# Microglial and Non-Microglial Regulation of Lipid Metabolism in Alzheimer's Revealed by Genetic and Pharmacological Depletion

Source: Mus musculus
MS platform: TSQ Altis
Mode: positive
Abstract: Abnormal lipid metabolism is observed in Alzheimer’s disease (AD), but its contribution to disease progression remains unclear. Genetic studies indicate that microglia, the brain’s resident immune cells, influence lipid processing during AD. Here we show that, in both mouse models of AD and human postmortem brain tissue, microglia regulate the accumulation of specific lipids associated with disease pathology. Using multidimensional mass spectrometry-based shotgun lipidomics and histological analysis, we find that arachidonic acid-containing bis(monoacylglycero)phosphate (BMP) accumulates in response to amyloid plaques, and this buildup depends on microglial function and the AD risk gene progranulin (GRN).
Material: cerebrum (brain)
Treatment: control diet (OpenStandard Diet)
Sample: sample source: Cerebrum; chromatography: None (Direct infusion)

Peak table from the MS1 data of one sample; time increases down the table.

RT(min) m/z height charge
12.83 985.1 2.4e5 -
12.83 998.5 2.4e5 -
12.83 640.5 2.1e5 -
12.83 662.9 2.1e5 -
12.83 609.1 1.8e5 -
12.83 576.5 1.7e5 -
12.83 610.8 1.2e5 -
12.84 950.4 2.6e5 -
12.84 956.9 2.4e5 -
12.84 588.6 2.0e5 -
12.84 513.4 1.6e5 -
12.86 967.1 2.4e5 -
12.88 634.6 2.1e5 -
12.91 875.0 2.2e5 -
12.91 555.4 2.0e5 -
12.91 506.5 1.7e5 -
12.91 505.9 1.2e5 -
12.93 618.4 2.4e5 -
12.93 574.1 2.2e5 -
12.93 521.6 2.0e5 -
